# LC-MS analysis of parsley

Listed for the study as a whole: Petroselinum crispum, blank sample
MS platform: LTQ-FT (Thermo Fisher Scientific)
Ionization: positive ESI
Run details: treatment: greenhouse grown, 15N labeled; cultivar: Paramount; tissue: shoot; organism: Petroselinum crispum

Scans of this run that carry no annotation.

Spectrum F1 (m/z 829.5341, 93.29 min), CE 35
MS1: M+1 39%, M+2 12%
ProductMz: 345.031; 497.160; 646.572; 666.470; 728.679; 750.946; 770.864; 798.325; 811.991; 812.812
height: 9; 10; 9; 13; 13; 13; 11; 100; 19; 37

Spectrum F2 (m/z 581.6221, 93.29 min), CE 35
ProductMz: 297.113; 393.192; 407.284; 417.310; 493.393; 521.312; 537.344; 545.463; 554.365; 563.389
height: 15; 13; 31; 27; 19; 23; 19; 19; 12; 100

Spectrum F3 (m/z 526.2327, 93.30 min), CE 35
ProductMz: 163.186; 319.286; 384.865; 391.379; 398.367; 464.113; 468.388; 493.951; 508.083; 509.168
height: 15; 26; 15; 18; 19; 15; 37; 17; 100; 65

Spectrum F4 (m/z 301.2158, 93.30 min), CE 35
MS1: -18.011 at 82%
ProductMz: 225.141; 233.037; 243.278; 255.158; 259.133; 265.230; 273.152; 283.179; 286.184; 287.093
height: 7; 20; 8; 8; 5; 11; 4; 100; 58; 10

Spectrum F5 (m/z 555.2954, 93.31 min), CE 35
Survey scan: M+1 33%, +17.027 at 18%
ProductMz: 281.273; 341.138; 385.220; 425.150; 467.235; 495.016; 509.310; 519.494; 536.801; 537.463
height: 9; 7; 57; 18; 8; 9; 7; 22; 19; 100

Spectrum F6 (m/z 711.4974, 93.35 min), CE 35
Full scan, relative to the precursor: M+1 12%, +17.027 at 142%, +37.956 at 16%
ProductMz: 599.469; 693.377
height: 100; 9

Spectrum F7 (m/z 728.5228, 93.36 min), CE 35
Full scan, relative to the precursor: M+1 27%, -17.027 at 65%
ProductMz: 457.397; 531.407; 547.803; 549.202; 599.505; 666.830; 692.760; 697.402; 710.476; 711.329
height: 30; 97; 16; 21; 100; 17; 21; 20; 27; 84

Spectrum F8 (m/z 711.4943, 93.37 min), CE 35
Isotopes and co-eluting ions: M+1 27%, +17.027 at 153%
ProductMz: 581.421; 599.543; 693.286
height: 8; 100; 9

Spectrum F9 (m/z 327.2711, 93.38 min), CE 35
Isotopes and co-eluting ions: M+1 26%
ProductMz: 214.139; 292.356; 310.235; 311.154
height: 8; 6; 100; 7

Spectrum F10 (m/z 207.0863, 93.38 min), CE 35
ProductMz: 95.041; 107.032; 119.026; 123.009; 133.057; 146.991; 149.074; 150.942; 161.046; 189.063
height: 6; 5; 6; 35; 31; 14; 8; 32; 12; 100

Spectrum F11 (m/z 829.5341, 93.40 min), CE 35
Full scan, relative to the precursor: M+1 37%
ProductMz: 503.305; 521.121; 549.459; 555.154; 613.460; 627.540; 769.191; 775.653; 785.910; 797.456
height: 7; 19; 19; 9; 34; 13; 12; 8; 11; 100

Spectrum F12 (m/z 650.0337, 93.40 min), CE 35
ProductMz: 270.977; 361.392; 492.694; 505.356; 588.629; 589.364; 590.891; 593.522; 631.486; 632.364
height: 27; 25; 20; 22; 24; 69; 19; 33; 100; 46

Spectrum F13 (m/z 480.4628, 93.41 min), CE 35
ProductMz: 293.880; 323.052; 392.267; 416.257; 418.340; 421.657; 423.290; 445.312; 462.379; 463.300
height: 10; 12; 32; 13; 21; 22; 36; 12; 100; 15

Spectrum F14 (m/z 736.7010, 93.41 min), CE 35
ProductMz: 271.250; 302.022; 312.923; 493.237; 520.793; 532.486; 574.413; 676.379; 704.587; 718.609
height: 51; 39; 29; 27; 31; 32; 32; 38; 33; 100

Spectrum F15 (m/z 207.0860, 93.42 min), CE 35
ProductMz: 94.972; 107.055; 119.048; 122.991; 133.060; 147.059; 149.075; 151.030; 161.117; 189.067
height: 7; 5; 7; 38; 28; 14; 11; 29; 11; 100

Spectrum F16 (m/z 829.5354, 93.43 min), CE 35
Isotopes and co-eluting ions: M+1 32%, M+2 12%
ProductMz: 254.982; 277.192; 369.233; 399.307; 549.537; 613.633; 667.001; 677.434; 741.145; 797.480
height: 6; 7; 7; 6; 7; 10; 13; 11; 7; 100

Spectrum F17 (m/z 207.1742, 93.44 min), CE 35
ProductMz: 95.034; 119.077; 123.026; 133.077; 145.092; 147.056; 149.070; 151.015; 161.057; 189.076
height: 6; 5; 39; 29; 5; 17; 10; 33; 10; 100

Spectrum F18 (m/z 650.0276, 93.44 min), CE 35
ProductMz: 487.445; 519.388; 535.496; 547.391; 561.530; 589.173; 590.525; 591.479; 593.530; 631.310
height: 30; 32; 27; 32; 26; 71; 25; 40; 29; 100

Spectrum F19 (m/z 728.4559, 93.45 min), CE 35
ProductMz: 392.945; 433.278; 513.329; 519.393; 531.508; 545.436; 599.514; 684.458; 709.911; 710.837
height: 16; 17; 100; 17; 71; 19; 65; 18; 45; 46

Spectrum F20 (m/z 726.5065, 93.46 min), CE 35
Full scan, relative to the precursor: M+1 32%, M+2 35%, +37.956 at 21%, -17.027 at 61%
ProductMz: 419.394; 461.451; 500.578; 511.505; 529.317; 597.528; 690.767; 691.496; 707.922; 709.167
height: 40; 24; 25; 47; 49; 100; 39; 23; 36; 61

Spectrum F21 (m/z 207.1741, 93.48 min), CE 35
ProductMz: 95.007; 108.977; 119.050; 123.016; 132.964; 147.030; 149.055; 151.004; 161.049; 189.094
height: 6; 5; 7; 41; 25; 15; 11; 25; 10; 100

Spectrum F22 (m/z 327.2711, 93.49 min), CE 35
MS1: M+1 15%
ProductMz: 213.101; 251.090; 252.880; 255.144; 269.107; 283.127; 293.241; 297.084; 311.151; 311.929
height: 5; 6; 12; 16; 6; 7; 7; 6; 100; 6

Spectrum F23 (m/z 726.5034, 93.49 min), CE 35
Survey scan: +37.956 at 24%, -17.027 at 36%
ProductMz: 303.078; 461.421; 503.575; 511.195; 529.479; 597.410; 613.384; 647.792; 666.393; 709.328
height: 22; 23; 29; 29; 65; 100; 21; 22; 29; 92

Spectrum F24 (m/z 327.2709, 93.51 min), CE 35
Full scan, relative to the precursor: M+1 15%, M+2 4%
ProductMz: 183.088; 199.243; 229.178; 251.102; 252.980; 255.215; 283.245; 293.307; 301.271; 311.194
height: 6; 6; 5; 11; 18; 11; 5; 5; 6; 100

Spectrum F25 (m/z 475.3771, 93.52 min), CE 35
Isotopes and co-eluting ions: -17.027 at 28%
ProductMz: 261.155; 271.169; 345.058; 365.390; 383.459; 415.147; 419.218; 439.300; 457.341; 459.239
height: 18; 81; 23; 17; 32; 16; 24; 53; 100; 17

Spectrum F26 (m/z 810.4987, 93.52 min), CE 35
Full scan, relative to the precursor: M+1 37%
ProductMz: 381.200; 423.745; 485.310; 524.462; 691.013; 705.233; 749.322; 764.410; 792.093; 793.236
height: 6; 12; 7; 10; 17; 8; 9; 6; 6; 100

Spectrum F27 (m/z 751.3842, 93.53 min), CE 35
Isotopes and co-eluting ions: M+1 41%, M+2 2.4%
ProductMz: 572.684; 573.511; 589.208; 590.508; 591.387; 735.297
height: 7; 25; 10; 26; 100; 8

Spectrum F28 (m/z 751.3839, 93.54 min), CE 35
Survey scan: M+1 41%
ProductMz: 571.411; 589.286
height: 20; 100

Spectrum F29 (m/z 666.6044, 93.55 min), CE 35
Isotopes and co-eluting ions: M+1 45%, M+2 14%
ProductMz: 309.064; 321.306; 406.339; 478.501; 570.689; 606.457; 608.394; 620.236; 631.360; 648.424
height: 16; 15; 20; 23; 18; 16; 16; 22; 19; 100

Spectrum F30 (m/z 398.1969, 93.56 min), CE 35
ProductMz: 191.964; 221.057; 336.276; 338.219; 350.287; 362.078; 378.693; 379.969; 380.790; 381.423
height: 20; 16; 24; 27; 20; 19; 23; 100; 61; 94

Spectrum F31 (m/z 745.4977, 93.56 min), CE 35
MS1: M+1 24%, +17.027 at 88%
ProductMz: 373.125; 532.150; 555.464; 573.831; 575.443; 629.333; 657.639; 685.271; 687.392; 727.256
height: 43; 32; 37; 34; 52; 36; 43; 58; 46; 100

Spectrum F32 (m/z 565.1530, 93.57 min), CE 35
ProductMz: 271.099; 403.172; 433.042; 547.388
height: 100; 4; 47; 10

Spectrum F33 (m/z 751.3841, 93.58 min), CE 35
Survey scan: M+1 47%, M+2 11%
ProductMz: 571.392; 589.257
height: 23; 100

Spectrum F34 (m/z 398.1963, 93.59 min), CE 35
ProductMz: 135.151; 223.004; 247.308; 294.305; 298.680; 312.232; 338.232; 340.799; 381.462; 389.321
height: 51; 30; 100; 34; 35; 48; 61; 24; 83; 24

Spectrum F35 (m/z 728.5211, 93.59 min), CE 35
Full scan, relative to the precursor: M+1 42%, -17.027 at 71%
ProductMz: 369.087; 483.468; 514.517; 526.191; 532.398; 562.867; 600.681; 668.836; 671.487; 712.195
height: 38; 44; 69; 68; 46; 39; 100; 41; 45; 80

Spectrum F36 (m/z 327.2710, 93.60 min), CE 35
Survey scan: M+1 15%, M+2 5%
ProductMz: 214.180; 250.237; 292.158; 310.120; 311.069
height: 5; 5; 5; 100; 5

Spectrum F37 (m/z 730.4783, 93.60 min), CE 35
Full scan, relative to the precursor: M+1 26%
ProductMz: 267.304; 381.396; 483.581; 501.294; 533.352; 645.541; 677.330; 695.204; 711.699; 712.471
height: 13; 12; 19; 44; 100; 16; 49; 29; 12; 37

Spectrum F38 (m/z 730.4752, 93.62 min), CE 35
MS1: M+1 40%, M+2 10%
ProductMz: 501.413; 519.513; 533.357; 551.394; 609.019; 641.774; 677.235; 694.085; 694.860; 712.144
height: 55; 13; 95; 19; 16; 13; 100; 18; 31; 29

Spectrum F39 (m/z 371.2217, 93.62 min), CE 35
ProductMz: 148.999; 153.113; 182.946; 226.837; 239.043; 273.200; 275.013; 283.148; 353.173; 355.210
height: 9; 7; 7; 12; 16; 15; 13; 19; 100; 36

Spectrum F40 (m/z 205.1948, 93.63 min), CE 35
ProductMz: 80.941; 94.937; 106.939; 108.981; 120.976; 122.950; 135.070; 149.053; 163.000; 187.082
height: 8; 23; 9; 42; 46; 22; 56; 100; 18; 13

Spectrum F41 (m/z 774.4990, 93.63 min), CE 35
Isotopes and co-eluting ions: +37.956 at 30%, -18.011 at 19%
ProductMz: 267.268; 492.250; 493.315; 523.188; 545.473; 632.284; 635.603; 698.099; 755.630; 756.387
height: 45; 100; 26; 33; 44; 22; 23; 21; 28; 34

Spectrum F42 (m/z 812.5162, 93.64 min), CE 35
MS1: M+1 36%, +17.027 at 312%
ProductMz: 416.454; 506.349; 521.657; 543.978; 552.405; 597.535; 711.352; 738.225; 793.798; 794.713
height: 53; 61; 60; 68; 100; 56; 59; 68; 73; 72

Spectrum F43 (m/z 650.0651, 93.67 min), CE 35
ProductMz: 351.139; 477.468; 507.269; 531.537; 549.204; 575.294; 589.180; 593.462; 613.442; 631.459
height: 25; 20; 24; 21; 24; 20; 19; 37; 24; 100

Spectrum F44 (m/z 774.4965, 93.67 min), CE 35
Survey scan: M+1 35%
ProductMz: 221.011; 492.180; 493.777; 523.276; 523.971; 577.257; 614.232; 662.545; 720.561; 756.613
height: 66; 67; 44; 47; 37; 50; 41; 32; 56; 100

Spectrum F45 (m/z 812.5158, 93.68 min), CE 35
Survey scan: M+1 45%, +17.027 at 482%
ProductMz: 510.314; 533.036; 534.235; 551.106; 615.054; 624.308; 650.504; 680.153; 737.436; 752.354
height: 82; 60; 93; 100; 50; 56; 46; 51; 53; 90

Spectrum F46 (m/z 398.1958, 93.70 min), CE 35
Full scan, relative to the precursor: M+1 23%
ProductMz: 195.051; 208.989; 216.919; 251.126; 264.934; 267.103; 269.098; 325.126; 381.149; 382.378
height: 21; 10; 15; 10; 16; 35; 12; 16; 100; 10

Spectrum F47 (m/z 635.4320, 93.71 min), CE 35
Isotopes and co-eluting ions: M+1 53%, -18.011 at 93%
ProductMz: 191.197; 321.365; 427.354; 461.817; 493.438; 575.346; 575.982; 599.187; 617.431; 618.436
height: 21; 22; 16; 17; 27; 66; 25; 30; 100; 19

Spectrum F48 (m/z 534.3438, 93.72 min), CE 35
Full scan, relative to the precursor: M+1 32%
ProductMz: 198.087; 206.200; 239.991; 284.171; 404.419; 475.211; 490.395; 502.549; 515.613; 516.437
height: 24; 22; 29; 52; 21; 27; 42; 31; 19; 100

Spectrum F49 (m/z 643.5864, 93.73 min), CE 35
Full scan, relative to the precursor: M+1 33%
ProductMz: 325.219; 385.692; 397.121; 555.264; 581.673; 582.468; 583.315; 584.368; 597.222; 625.369
height: 17; 16; 16; 19; 21; 14; 28; 30; 16; 100

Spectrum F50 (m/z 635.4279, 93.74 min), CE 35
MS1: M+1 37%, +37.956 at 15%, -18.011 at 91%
ProductMz: 311.345; 363.065; 447.345; 519.231; 549.583; 559.224; 575.342; 577.063; 599.339; 617.260
height: 17; 18; 20; 38; 19; 28; 27; 19; 17; 100

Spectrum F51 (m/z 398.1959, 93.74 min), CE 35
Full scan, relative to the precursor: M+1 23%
ProductMz: 255.188; 267.182; 269.120; 311.287; 338.773; 353.119; 363.299; 380.658; 381.359; 382.265
height: 37; 27; 23; 45; 39; 44; 22; 40; 100; 34

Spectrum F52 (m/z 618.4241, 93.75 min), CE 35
ProductMz: 247.155; 254.993; 348.889; 365.157; 432.425; 490.284; 564.292; 582.397; 600.368; 601.445
height: 13; 20; 13; 15; 18; 25; 17; 51; 100; 14

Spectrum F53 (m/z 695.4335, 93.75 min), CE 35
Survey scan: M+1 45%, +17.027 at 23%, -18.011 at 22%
ProductMz: 310.893; 354.941; 441.334; 505.390; 561.505; 563.083; 635.427; 651.404; 664.071; 677.724
height: 31; 27; 30; 28; 37; 26; 47; 36; 28; 100

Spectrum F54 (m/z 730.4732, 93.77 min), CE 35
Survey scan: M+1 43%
ProductMz: 502.434; 533.261; 534.431; 601.596; 619.417; 628.575; 657.510; 671.432; 678.450; 713.544
height: 52; 36; 47; 25; 45; 27; 26; 23; 100; 52

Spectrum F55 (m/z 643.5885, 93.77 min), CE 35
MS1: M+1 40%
ProductMz: 269.244; 408.936; 435.877; 451.298; 537.509; 583.265; 585.601; 587.351; 625.271; 626.266
height: 18; 29; 22; 38; 34; 40; 20; 27; 100; 32

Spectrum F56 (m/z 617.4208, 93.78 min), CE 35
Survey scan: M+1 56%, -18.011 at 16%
ProductMz: 297.002; 329.829; 343.388; 408.817; 431.433; 523.552; 529.186; 559.267; 581.463; 599.482
height: 12; 13; 18; 14; 15; 13; 15; 26; 15; 100

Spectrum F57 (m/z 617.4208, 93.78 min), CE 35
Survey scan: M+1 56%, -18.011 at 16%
ProductMz: 273.273; 345.400; 355.276; 383.435; 399.333; 414.327; 526.441; 582.234; 582.973; 600.413
height: 18; 23; 19; 23; 26; 31; 17; 62; 19; 100

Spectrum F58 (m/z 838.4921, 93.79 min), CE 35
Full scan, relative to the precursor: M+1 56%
ProductMz: 517.361; 641.368; 722.675; 732.801; 764.263; 785.048; 796.959; 802.705; 820.303; 821.111
height: 41; 61; 36; 68; 66; 100; 51; 79; 84; 47

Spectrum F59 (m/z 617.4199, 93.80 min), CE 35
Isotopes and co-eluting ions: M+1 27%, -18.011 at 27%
ProductMz: 287.074; 288.998; 389.398; 431.229; 525.411; 557.321; 559.449; 581.308; 599.342; 600.413
height: 10; 9; 11; 22; 10; 13; 17; 28; 100; 8

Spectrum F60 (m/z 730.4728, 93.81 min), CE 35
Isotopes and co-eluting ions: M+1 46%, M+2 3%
ProductMz: 501.190; 502.448; 533.826; 534.442; 619.459; 646.461; 671.327; 678.284; 696.096; 713.415
height: 13; 26; 32; 60; 15; 31; 17; 100; 25; 20

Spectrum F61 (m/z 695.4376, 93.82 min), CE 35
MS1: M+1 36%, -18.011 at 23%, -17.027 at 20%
ProductMz: 337.410; 365.104; 409.225; 549.659; 583.267; 597.670; 639.242; 642.682; 663.440; 677.426
height: 20; 22; 26; 27; 23; 33; 32; 24; 26; 100

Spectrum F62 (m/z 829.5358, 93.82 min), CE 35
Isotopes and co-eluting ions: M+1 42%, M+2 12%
ProductMz: 312.181; 516.854; 548.898; 550.262; 557.068; 612.365; 768.466; 786.865; 798.460; 813.571
height: 12; 13; 13; 25; 11; 13; 11; 11; 100; 14

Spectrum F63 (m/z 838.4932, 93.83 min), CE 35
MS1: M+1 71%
ProductMz: 327.907; 374.254; 384.928; 502.603; 573.630; 641.132; 757.854; 785.363; 802.523; 838.485
height: 52; 53; 54; 54; 53; 91; 51; 100; 89; 68

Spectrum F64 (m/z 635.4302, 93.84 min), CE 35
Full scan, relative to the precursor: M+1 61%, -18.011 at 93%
ProductMz: 321.102; 344.339; 414.769; 418.278; 504.269; 536.285; 563.456; 578.266; 618.482; 619.384
height: 16; 14; 29; 14; 16; 22; 16; 22; 100; 31

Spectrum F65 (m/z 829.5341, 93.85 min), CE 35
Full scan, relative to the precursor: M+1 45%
ProductMz: 359.077; 459.561; 488.418; 550.513; 557.462; 598.144; 769.606; 771.098; 795.263; 798.483
height: 18; 19; 11; 13; 9; 15; 13; 11; 11; 100

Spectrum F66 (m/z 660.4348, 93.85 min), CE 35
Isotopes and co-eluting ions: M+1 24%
ProductMz: 229.067; 463.359; 489.494; 600.748; 606.720; 607.427; 642.037; 642.816; 643.525
height: 10; 100; 4; 7; 6; 21; 5; 13; 4

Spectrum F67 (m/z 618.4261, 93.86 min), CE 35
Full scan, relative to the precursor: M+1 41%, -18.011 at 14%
ProductMz: 232.966; 255.178; 274.201; 384.317; 413.284; 419.746; 433.346; 491.558; 583.306; 601.391
height: 16; 14; 19; 19; 20; 18; 20; 19; 72; 100

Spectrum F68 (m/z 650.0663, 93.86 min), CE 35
ProductMz: 255.104; 309.089; 409.308; 561.604; 589.294; 591.425; 593.202; 604.908; 631.427; 632.500
height: 22; 19; 13; 16; 25; 14; 17; 19; 100; 23

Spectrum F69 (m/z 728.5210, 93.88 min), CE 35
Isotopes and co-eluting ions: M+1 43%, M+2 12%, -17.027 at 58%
ProductMz: 337.347; 433.650; 513.330; 531.440; 599.509; 675.414; 685.273; 697.550; 709.909; 711.146
height: 19; 16; 46; 100; 100; 25; 26; 15; 25; 47

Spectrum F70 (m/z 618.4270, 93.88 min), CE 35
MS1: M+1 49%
ProductMz: 235.216; 247.057; 251.054; 262.151; 361.252; 384.339; 559.328; 561.301; 583.421; 601.368
height: 15; 19; 22; 17; 19; 20; 16; 16; 65; 100

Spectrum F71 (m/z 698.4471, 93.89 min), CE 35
ProductMz: 317.178; 478.860; 483.332; 501.495; 564.879; 644.317; 645.349; 663.276; 679.842; 680.598
height: 13; 21; 27; 100; 13; 16; 60; 14; 12; 20

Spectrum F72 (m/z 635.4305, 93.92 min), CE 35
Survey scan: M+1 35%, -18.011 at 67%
ProductMz: 235.094; 239.047; 313.263; 448.416; 522.798; 540.804; 556.339; 588.272; 600.379; 618.600
height: 49; 30; 63; 31; 50; 31; 40; 31; 63; 100

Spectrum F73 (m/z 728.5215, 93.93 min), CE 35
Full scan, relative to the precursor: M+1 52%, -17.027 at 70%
ProductMz: 441.192; 513.478; 531.427; 580.918; 599.556; 657.311; 682.517; 700.853; 710.359; 711.377
height: 23; 65; 97; 21; 100; 27; 28; 18; 22; 90

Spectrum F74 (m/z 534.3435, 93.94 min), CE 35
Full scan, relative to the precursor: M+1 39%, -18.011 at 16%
ProductMz: 281.332; 318.329; 404.436; 434.693; 489.864; 502.291; 506.173; 515.570; 516.394; 517.494
height: 41; 15; 23; 22; 29; 28; 22; 33; 100; 67

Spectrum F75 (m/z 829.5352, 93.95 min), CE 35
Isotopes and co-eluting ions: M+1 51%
ProductMz: 521.396; 525.576; 535.514; 549.416; 603.693; 724.940; 755.420; 783.389; 797.262; 811.682
height: 7; 8; 11; 13; 7; 11; 9; 7; 100; 21

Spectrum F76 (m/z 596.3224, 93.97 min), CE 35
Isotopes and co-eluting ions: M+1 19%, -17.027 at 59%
ProductMz: 192.839; 275.180; 302.034; 335.108; 396.930; 466.504; 536.345; 538.208; 578.192; 579.228
height: 25; 21; 26; 24; 22; 29; 61; 22; 100; 33

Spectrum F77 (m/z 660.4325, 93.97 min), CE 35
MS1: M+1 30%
ProductMz: 309.330; 328.814; 463.322; 481.447; 600.488; 602.350; 607.358; 624.578; 625.284; 642.131
height: 10; 9; 100; 7; 10; 10; 49; 8; 11; 17

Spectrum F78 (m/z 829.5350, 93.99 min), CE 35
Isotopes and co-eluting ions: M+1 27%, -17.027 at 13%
ProductMz: 311.227; 521.470; 549.338; 614.587; 699.467; 769.508; 771.542; 782.794; 797.391; 811.853
height: 9; 9; 22; 8; 10; 9; 12; 8; 100; 8

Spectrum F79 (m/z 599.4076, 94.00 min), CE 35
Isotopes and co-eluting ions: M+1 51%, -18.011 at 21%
ProductMz: 221.066; 319.324; 365.227; 431.366; 481.224; 507.448; 525.432; 535.469; 563.292; 581.362
height: 27; 19; 16; 23; 19; 27; 16; 18; 26; 100

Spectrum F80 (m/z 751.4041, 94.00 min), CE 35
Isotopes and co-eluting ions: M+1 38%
ProductMz: 387.369; 449.367; 507.435; 515.676; 571.478; 589.362; 611.413; 677.496; 721.835; 732.866
height: 10; 10; 26; 12; 30; 100; 13; 10; 12; 31

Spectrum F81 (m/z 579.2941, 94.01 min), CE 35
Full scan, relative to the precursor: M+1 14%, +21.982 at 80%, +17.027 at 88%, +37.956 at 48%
ProductMz: 309.224; 349.225; 397.372; 433.021; 491.277; 519.500; 521.450; 533.191; 543.685; 561.177
height: 17; 19; 25; 33; 28; 38; 25; 22; 18; 100

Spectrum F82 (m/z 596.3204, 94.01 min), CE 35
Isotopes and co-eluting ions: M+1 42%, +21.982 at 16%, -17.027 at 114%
ProductMz: 302.300; 340.843; 372.174; 463.950; 491.734; 514.539; 517.283; 560.999; 578.560; 579.221
height: 42; 40; 39; 46; 38; 43; 59; 52; 41; 100

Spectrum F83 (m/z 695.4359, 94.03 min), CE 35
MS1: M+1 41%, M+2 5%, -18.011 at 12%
ProductMz: 249.191; 384.385; 546.548; 556.686; 636.513; 650.360; 660.048; 661.738; 665.205; 678.406
height: 19; 17; 25; 37; 17; 18; 58; 17; 29; 100

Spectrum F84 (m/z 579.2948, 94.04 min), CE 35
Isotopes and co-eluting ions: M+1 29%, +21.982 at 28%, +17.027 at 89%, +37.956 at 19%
ProductMz: 285.187; 367.095; 389.261; 420.892; 449.393; 493.214; 519.289; 533.223; 535.176; 561.300
height: 18; 19; 17; 18; 18; 21; 100; 26; 15; 66

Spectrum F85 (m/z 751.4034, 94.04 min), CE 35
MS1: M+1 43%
ProductMz: 309.242; 355.421; 501.374; 507.321; 571.421; 589.340; 617.284; 660.656; 691.371; 733.294
height: 10; 12; 11; 18; 27; 100; 10; 9; 16; 64

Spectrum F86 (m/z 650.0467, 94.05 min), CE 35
ProductMz: 548.988; 561.439; 575.160; 589.666; 591.546; 593.177; 603.687; 605.463; 631.411; 632.603
height: 27; 43; 28; 38; 27; 69; 31; 32; 100; 35

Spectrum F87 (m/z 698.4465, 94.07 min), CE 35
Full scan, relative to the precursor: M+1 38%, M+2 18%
ProductMz: 318.251; 483.350; 501.497; 601.310; 644.792; 645.416; 663.439; 679.385; 680.416; 681.291
height: 8; 8; 100; 11; 8; 30; 10; 10; 19; 8

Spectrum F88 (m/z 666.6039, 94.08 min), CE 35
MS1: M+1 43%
ProductMz: 311.160; 455.189; 467.968; 494.428; 540.859; 570.178; 613.234; 631.188; 648.333; 649.317
height: 15; 15; 20; 46; 21; 18; 18; 29; 100; 37

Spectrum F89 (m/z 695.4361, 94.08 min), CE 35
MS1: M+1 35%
ProductMz: 277.315; 297.135; 388.187; 492.309; 562.609; 636.246; 661.490; 664.492; 678.325; 679.108
height: 21; 29; 27; 22; 34; 24; 51; 24; 100; 33

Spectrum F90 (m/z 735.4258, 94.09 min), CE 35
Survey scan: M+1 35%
ProductMz: 485.359; 491.298; 492.396
height: 31; 100; 6

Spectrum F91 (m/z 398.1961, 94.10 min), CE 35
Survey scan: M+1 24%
ProductMz: 134.970; 152.112; 208.938; 247.194; 296.042; 324.187; 340.175; 362.137; 367.258; 379.677
height: 16; 21; 21; 19; 16; 14; 16; 36; 20; 100

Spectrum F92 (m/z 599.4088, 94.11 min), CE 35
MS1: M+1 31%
ProductMz: 221.116; 253.161; 377.321; 431.280; 467.332; 507.328; 523.625; 525.313; 563.235; 581.388
height: 30; 15; 16; 29; 25; 18; 15; 16; 21; 100

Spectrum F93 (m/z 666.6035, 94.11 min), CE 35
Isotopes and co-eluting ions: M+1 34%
ProductMz: 287.289; 414.103; 483.356; 494.291; 495.448; 516.220; 548.382; 603.728; 634.416; 648.540
height: 24; 42; 23; 20; 21; 20; 33; 21; 37; 100

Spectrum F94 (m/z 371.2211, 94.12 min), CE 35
ProductMz: 133.018; 191.013; 197.144; 239.198; 253.178; 297.060; 325.305; 341.024; 353.306; 355.002
height: 14; 10; 22; 10; 11; 15; 16; 14; 100; 44

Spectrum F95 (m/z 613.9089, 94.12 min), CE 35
ProductMz: 203.261; 367.238; 425.373; 553.329; 567.773; 571.585; 580.125; 581.291; 595.326; 596.459
height: 27; 34; 24; 46; 71; 29; 27; 37; 100; 86

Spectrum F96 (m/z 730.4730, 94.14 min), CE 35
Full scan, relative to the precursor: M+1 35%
ProductMz: 483.266; 501.371; 533.362; 627.300; 645.341; 663.178; 677.345; 694.287; 695.066; 711.931
height: 7; 58; 100; 10; 15; 7; 81; 7; 21; 9

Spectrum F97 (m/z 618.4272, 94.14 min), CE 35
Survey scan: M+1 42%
ProductMz: 198.158; 222.147; 257.138; 285.175; 342.202; 366.140; 367.348; 458.431; 584.455; 602.407
height: 15; 12; 13; 15; 15; 17; 13; 14; 58; 100

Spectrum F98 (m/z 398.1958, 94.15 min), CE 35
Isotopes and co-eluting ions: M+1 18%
ProductMz: 134.970; 247.137; 266.236; 270.159; 321.270; 340.199; 369.226; 379.657; 380.442; 381.395
height: 42; 15; 16; 13; 15; 14; 11; 45; 100; 15

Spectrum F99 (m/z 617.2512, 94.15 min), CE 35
ProductMz: 221.034; 271.157; 431.318; 449.210; 557.228; 559.503; 580.985; 581.594; 598.416; 599.405
height: 9; 12; 18; 10; 12; 18; 12; 18; 14; 100

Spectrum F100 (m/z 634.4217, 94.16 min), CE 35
ProductMz: 220.964; 365.257; 430.345; 544.412; 574.268; 588.471; 598.468; 615.581; 616.340; 617.355
height: 31; 26; 46; 24; 24; 29; 26; 35; 100; 87

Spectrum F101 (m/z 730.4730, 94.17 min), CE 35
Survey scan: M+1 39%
ProductMz: 475.352; 483.215; 501.463; 533.344; 645.384; 663.122; 677.466; 694.341; 695.166; 712.394
height: 12; 11; 73; 100; 10; 15; 80; 21; 43; 9

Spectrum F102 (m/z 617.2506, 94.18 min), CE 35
ProductMz: 311.150; 323.265; 377.377; 391.277; 397.431; 431.305; 557.597; 581.495; 598.877; 599.519
height: 9; 10; 17; 11; 9; 15; 14; 11; 18; 100

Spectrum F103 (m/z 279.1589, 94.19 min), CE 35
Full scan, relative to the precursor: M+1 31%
ProductMz: 134.992; 149.082; 201.078; 205.167; 221.135; 223.176; 236.144; 237.085; 251.185; 261.106
height: 10; 100; 16; 24; 42; 17; 10; 16; 23; 43

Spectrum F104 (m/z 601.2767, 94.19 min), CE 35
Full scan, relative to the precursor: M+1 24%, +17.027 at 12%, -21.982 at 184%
ProductMz: 323.050; 365.943; 367.218; 393.228; 411.162; 421.372; 529.375; 557.532; 558.217; 583.449
height: 25; 10; 17; 12; 100; 11; 15; 21; 40; 27

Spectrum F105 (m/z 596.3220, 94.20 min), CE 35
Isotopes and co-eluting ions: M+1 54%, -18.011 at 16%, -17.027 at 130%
ProductMz: 241.101; 317.236; 335.273; 382.962; 419.443; 491.511; 537.663; 551.330; 579.164; 580.144
height: 18; 20; 27; 30; 26; 21; 25; 19; 100; 28

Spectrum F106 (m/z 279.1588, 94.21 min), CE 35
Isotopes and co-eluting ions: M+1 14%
ProductMz: 110.044; 148.965; 166.905; 201.138; 204.125; 204.912; 221.244; 237.116; 251.044; 261.226
height: 8; 87; 12; 8; 31; 100; 26; 10; 8; 50

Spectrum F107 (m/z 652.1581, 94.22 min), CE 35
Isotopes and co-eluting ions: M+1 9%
ProductMz: 271.023; 272.036; 476.225; 519.059; 520.062; 564.958; 566.109; 615.609; 633.573
height: 96; 93; 4; 26; 100; 6; 14; 5; 12

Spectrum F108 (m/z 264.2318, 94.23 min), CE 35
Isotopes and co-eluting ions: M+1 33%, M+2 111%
ProductMz: 149.157; 205.072; 236.138; 246.157
height: 7; 100; 5; 5

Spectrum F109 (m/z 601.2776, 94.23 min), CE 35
ProductMz: 323.086; 339.243; 367.112; 379.274; 411.301; 412.265; 557.372; 558.202; 559.200; 583.448
height: 29; 16; 15; 13; 100; 10; 14; 33; 12; 30

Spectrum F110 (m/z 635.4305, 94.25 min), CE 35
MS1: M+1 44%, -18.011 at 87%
ProductMz: 252.830; 421.372; 493.539; 549.412; 575.307; 589.651; 599.001; 599.666; 601.279; 617.432
height: 19; 17; 18; 25; 100; 21; 21; 18; 16; 94

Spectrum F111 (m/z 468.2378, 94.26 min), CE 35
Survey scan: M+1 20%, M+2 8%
ProductMz: 177.176; 237.970; 326.195; 362.249; 409.335; 410.060; 422.253; 449.434; 450.491; 451.395
height: 30; 37; 76; 31; 37; 56; 27; 95; 48; 100

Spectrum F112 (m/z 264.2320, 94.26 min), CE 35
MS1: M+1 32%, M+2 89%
ProductMz: 205.034; 246.090
height: 100; 5

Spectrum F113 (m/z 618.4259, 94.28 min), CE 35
ProductMz: 194.843; 221.142; 225.171; 255.084; 285.168; 383.263; 414.282; 432.276; 582.282; 600.458
height: 22; 23; 21; 20; 14; 16; 18; 21; 89; 100

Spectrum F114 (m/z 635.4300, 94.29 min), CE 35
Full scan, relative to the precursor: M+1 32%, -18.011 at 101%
ProductMz: 361.363; 459.780; 493.392; 557.539; 573.709; 575.317; 591.450; 599.429; 617.426; 618.197
height: 28; 29; 22; 22; 28; 33; 29; 40; 100; 23

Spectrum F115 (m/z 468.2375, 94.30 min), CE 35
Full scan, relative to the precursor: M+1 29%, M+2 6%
ProductMz: 163.078; 172.084; 194.205; 270.302; 294.119; 375.912; 419.239; 441.393; 449.342; 450.209
height: 24; 35; 22; 41; 24; 23; 22; 22; 45; 100

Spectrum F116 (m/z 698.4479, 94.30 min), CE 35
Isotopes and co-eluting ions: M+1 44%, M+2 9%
ProductMz: 359.348; 501.284; 502.490; 562.991; 611.467; 646.338; 663.724; 664.494; 681.461; 682.387
height: 10; 26; 100; 7; 10; 69; 13; 31; 33; 9

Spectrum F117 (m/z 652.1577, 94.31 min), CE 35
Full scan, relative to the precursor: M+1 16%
ProductMz: 271.060; 272.114; 475.876; 519.216; 520.141; 565.955; 633.539
height: 86; 100; 8; 21; 78; 10; 7

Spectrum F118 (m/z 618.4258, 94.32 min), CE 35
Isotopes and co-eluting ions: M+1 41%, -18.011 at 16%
ProductMz: 223.225; 225.149; 233.210; 255.180; 414.311; 432.430; 490.205; 560.481; 582.339; 600.503
height: 17; 19; 20; 24; 17; 22; 23; 23; 70; 100
